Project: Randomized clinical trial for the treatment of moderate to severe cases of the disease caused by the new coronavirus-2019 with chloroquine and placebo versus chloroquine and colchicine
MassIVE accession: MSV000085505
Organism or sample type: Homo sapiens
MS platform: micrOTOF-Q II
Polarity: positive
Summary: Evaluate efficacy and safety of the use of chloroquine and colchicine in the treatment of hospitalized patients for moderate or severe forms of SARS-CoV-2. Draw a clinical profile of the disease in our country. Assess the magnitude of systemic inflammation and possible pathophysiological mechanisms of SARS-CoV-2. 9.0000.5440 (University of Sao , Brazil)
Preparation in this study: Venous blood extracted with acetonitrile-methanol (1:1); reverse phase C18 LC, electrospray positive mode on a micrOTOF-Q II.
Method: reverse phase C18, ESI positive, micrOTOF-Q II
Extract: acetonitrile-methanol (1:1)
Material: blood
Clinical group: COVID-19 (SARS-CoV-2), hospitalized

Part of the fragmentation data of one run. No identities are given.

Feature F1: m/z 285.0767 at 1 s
|| mz || Abundance ||
|| 89.057 || 4 ||
|| 111.119 || 4 ||
|| 114.004 || 4 ||
|| 117.051 || 11 ||
|| 135.956 || 3 ||
|| 204.083 || 3 ||
|| 230.948 || 2 ||
|| 257.086 || 6 ||
|| 271.048 || 2 ||
|| 285.073 || 100 ||

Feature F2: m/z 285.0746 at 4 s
|| mz || Abundance ||
|| 91.048 || 2 ||
|| 93.049 || 2 ||
|| 118.078 || 3 ||
|| 123.997 || 3 ||
|| 180.085 || 3 ||
|| 228.068 || 3 ||
|| 248.843 || 2 ||
|| 255.054 || 2 ||
|| 257.096 || 5 ||
|| 285.077 || 100 ||

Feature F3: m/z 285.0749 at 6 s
|| mz || Abundance ||
|| 91.048 || 3 ||
|| 107.901 || 3 ||
|| 125.007 || 3 ||
|| 126.006 || 2 ||
|| 127.010 || 6 ||
|| 172.000 || 3 ||
|| 249.148 || 3 ||
|| 257.080 || 6 ||
|| 259.070 || 5 ||
|| 285.077 || 100 ||

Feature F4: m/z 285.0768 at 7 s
|| mz || Abundance ||
|| 91.049 || 5 ||
|| 97.105 || 3 ||
|| 100.013 || 3 ||
|| 115.011 || 3 ||
|| 116.047 || 3 ||
|| 117.052 || 6 ||
|| 137.997 || 4 ||
|| 152.068 || 3 ||
|| 259.085 || 4 ||
|| 285.077 || 100 ||

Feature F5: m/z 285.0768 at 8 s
|| mz || Abundance ||
|| 79.884 || 2 ||
|| 81.015 || 2 ||
|| 88.106 || 3 ||
|| 105.052 || 3 ||
|| 114.026 || 3 ||
|| 131.051 || 2 ||
|| 257.074 || 10 ||
|| 257.228 || 2 ||
|| 270.042 || 3 ||
|| 285.076 || 100 ||

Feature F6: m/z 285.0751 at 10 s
|| mz || Abundance ||
|| 105.046 || 6 ||
|| 107.081 || 4 ||
|| 113.008 || 6 ||
|| 115.034 || 5 ||
|| 125.007 || 9 ||
|| 142.053 || 6 ||
|| 206.089 || 4 ||
|| 255.063 || 4 ||
|| 258.084 || 4 ||
|| 285.073 || 100 ||

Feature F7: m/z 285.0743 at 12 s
|| mz || Abundance ||
|| 91.045 || 6 ||
|| 93.067 || 4 ||
|| 117.048 || 4 ||
|| 118.055 || 7 ||
|| 119.071 || 4 ||
|| 120.070 || 4 ||
|| 125.013 || 8 ||
|| 127.012 || 4 ||
|| 259.067 || 4 ||
|| 285.075 || 100 ||

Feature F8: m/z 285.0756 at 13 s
|| mz || Abundance ||
|| 92.065 || 4 ||
|| 105.030 || 4 ||
|| 106.007 || 3 ||
|| 116.047 || 3 ||
|| 117.050 || 3 ||
|| 126.013 || 3 ||
|| 131.058 || 4 ||
|| 257.080 || 3 ||
|| 259.080 || 4 ||
|| 285.074 || 100 ||

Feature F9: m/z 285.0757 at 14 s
|| mz || Abundance ||
|| 91.054 || 8 ||
|| 101.018 || 4 ||
|| 116.038 || 3 ||
|| 122.997 || 4 ||
|| 125.007 || 8 ||
|| 151.003 || 4 ||
|| 205.079 || 4 ||
|| 222.126 || 4 ||
|| 257.093 || 5 ||
|| 285.076 || 100 ||

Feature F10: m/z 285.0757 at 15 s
|| mz || Abundance ||
|| 93.862 || 3 ||
|| 95.089 || 6 ||
|| 100.992 || 3 ||
|| 104.054 || 4 ||
|| 119.070 || 4 ||
|| 125.012 || 5 ||
|| 143.064 || 6 ||
|| 165.066 || 4 ||
|| 257.076 || 7 ||
|| 285.078 || 100 ||

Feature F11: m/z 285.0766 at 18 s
|| mz || Abundance ||
|| 91.047 || 4 ||
|| 107.098 || 4 ||
|| 113.013 || 4 ||
|| 117.052 || 4 ||
|| 118.082 || 5 ||
|| 120.066 || 4 ||
|| 125.008 || 14 ||
|| 154.032 || 5 ||
|| 258.081 || 4 ||
|| 285.080 || 100 ||

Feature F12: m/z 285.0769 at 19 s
|| mz || Abundance ||
|| 91.048 || 3 ||
|| 109.094 || 3 ||
|| 116.044 || 3 ||
|| 118.087 || 4 ||
|| 119.130 || 3 ||
|| 224.179 || 3 ||
|| 257.074 || 4 ||
|| 269.049 || 2 ||
|| 285.077 || 100 ||

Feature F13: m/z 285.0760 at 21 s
|| mz || Abundance ||
|| 113.013 || 3 ||
|| 117.044 || 4 ||
|| 118.077 || 4 ||
|| 119.074 || 7 ||
|| 138.007 || 3 ||
|| 147.017 || 3 ||
|| 243.059 || 4 ||
|| 257.072 || 4 ||
|| 259.076 || 3 ||
|| 285.075 || 100 ||

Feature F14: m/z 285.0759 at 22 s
|| mz || Abundance ||
|| 91.048 || 7 ||
|| 101.058 || 3 ||
|| 104.046 || 2 ||
|| 117.056 || 3 ||
|| 127.012 || 3 ||
|| 151.018 || 2 ||
|| 217.846 || 3 ||
|| 228.061 || 3 ||
|| 257.091 || 5 ||
|| 285.074 || 100 ||

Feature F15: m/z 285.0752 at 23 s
|| mz || Abundance ||
|| 98.871 || 2 ||
|| 104.043 || 5 ||
|| 105.040 || 4 ||
|| 117.048 || 16 ||
|| 118.074 || 4 ||
|| 140.036 || 4 ||
|| 165.077 || 4 ||
|| 258.071 || 7 ||
|| 258.883 || 2 ||
|| 285.076 || 100 ||

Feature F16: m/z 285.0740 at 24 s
|| mz || Abundance ||
|| 104.045 || 3 ||
|| 117.086 || 5 ||
|| 126.009 || 1 ||
|| 152.015 || 6 ||
|| 181.949 || 2 ||
|| 252.267 || 2 ||
|| 257.082 || 8 ||
|| 259.081 || 7 ||
|| 285.078 || 100 ||

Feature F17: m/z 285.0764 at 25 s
|| mz || Abundance ||
|| 104.047 || 3 ||
|| 105.031 || 3 ||
|| 116.048 || 3 ||
|| 118.068 || 3 ||
|| 119.068 || 3 ||
|| 154.035 || 3 ||
|| 165.067 || 3 ||
|| 257.089 || 4 ||
|| 258.091 || 5 ||
|| 285.078 || 100 ||

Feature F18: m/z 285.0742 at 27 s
|| mz || Abundance ||
|| 98.990 || 5 ||
|| 116.063 || 4 ||
|| 118.057 || 4 ||
|| 125.971 || 5 ||
|| 127.012 || 4 ||
|| 128.006 || 4 ||
|| 155.023 || 4 ||
|| 206.073 || 5 ||
|| 222.099 || 5 ||
|| 285.075 || 100 ||

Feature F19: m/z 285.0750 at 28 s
|| mz || Abundance ||
|| 104.045 || 4 ||
|| 105.063 || 3 ||
|| 114.032 || 4 ||
|| 115.036 || 5 ||
|| 117.054 || 9 ||
|| 119.061 || 4 ||
|| 143.061 || 4 ||
|| 257.070 || 4 ||
|| 259.064 || 9 ||
|| 285.077 || 100 ||

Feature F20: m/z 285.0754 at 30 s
|| mz || Abundance ||
|| 89.029 || 4 ||
|| 91.054 || 3 ||
|| 100.966 || 3 ||
|| 117.056 || 4 ||
|| 118.058 || 3 ||
|| 125.006 || 4 ||
|| 151.019 || 3 ||
|| 245.991 || 3 ||
|| 248.833 || 4 ||
|| 285.075 || 100 ||

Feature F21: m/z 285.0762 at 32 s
|| mz || Abundance ||
|| 99.040 || 100 ||
|| 104.049 || 53 ||
|| 119.071 || 57 ||
|| 125.007 || 100 ||
|| 140.015 || 39 ||
|| 154.040 || 94 ||
|| 193.074 || 53 ||
|| 236.009 || 49 ||
|| 258.083 || 76 ||
|| 259.006 || 67 ||

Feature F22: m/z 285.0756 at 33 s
|| mz || Abundance ||
|| 91.051 || 4 ||
|| 105.026 || 5 ||
|| 138.010 || 3 ||
|| 154.087 || 3 ||
|| 193.089 || 3 ||
|| 221.744 || 3 ||
|| 255.114 || 3 ||
|| 258.094 || 4 ||
|| 259.097 || 3 ||
|| 285.076 || 100 ||

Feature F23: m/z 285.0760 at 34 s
|| mz || Abundance ||
|| 68.060 || 2 ||
|| 91.045 || 5 ||
|| 117.049 || 7 ||
|| 118.078 || 3 ||
|| 145.074 || 4 ||
|| 149.046 || 2 ||
|| 155.038 || 4 ||
|| 257.099 || 4 ||
|| 274.929 || 1 ||
|| 285.076 || 100 ||

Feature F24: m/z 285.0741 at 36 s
|| mz || Abundance ||
|| 91.059 || 3 ||
|| 105.028 || 4 ||
|| 116.050 || 5 ||
|| 117.052 || 5 ||
|| 145.945 || 3 ||
|| 172.055 || 4 ||
|| 257.083 || 7 ||
|| 258.081 || 6 ||
|| 259.073 || 9 ||
|| 285.075 || 100 ||

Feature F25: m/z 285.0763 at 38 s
|| mz || Abundance ||
|| 116.055 || 4 ||
|| 117.060 || 6 ||
|| 118.058 || 8 ||
|| 119.075 || 5 ||
|| 125.139 || 3 ||
|| 127.008 || 8 ||
|| 180.010 || 4 ||
|| 184.011 || 4 ||
|| 257.080 || 3 ||
|| 285.073 || 100 ||

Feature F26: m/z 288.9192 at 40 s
|| mz || Abundance ||
|| 120.971 || 41 ||
|| 279.951 || 49 ||
|| 287.081 || 100 ||

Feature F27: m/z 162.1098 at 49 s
|| mz || Abundance ||
|| 101.063 || 13 ||
|| 102.081 || 74 ||
|| 103.033 || 100 ||
|| 104.063 || 5 ||

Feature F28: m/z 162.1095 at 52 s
|| mz || Abundance ||
|| 98.971 || 12 ||
|| 101.672 || 7 ||
|| 102.089 || 27 ||
|| 102.593 || 9 ||
|| 103.032 || 100 ||
|| 107.710 || 8 ||

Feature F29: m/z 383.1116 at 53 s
|| mz || Abundance ||
|| 203.051 || 32 ||
|| 269.090 || 24 ||
|| 276.905 || 25 ||
|| 304.735 || 24 ||
|| 306.750 || 30 ||
|| 320.859 || 20 ||
|| 324.751 || 21 ||
|| 326.048 || 24 ||
|| 326.732 || 43 ||
|| 381.092 || 100 ||

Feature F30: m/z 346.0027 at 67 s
|| mz || Abundance ||
|| 94.062 || 12 ||
|| 95.070 || 12 ||
|| 96.966 || 14 ||
|| 97.067 || 15 ||
|| 111.090 || 15 ||
|| 112.094 || 65 ||
|| 156.994 || 11 ||
|| 258.029 || 35 ||
|| 302.013 || 100 ||
|| 302.113 || 19 ||
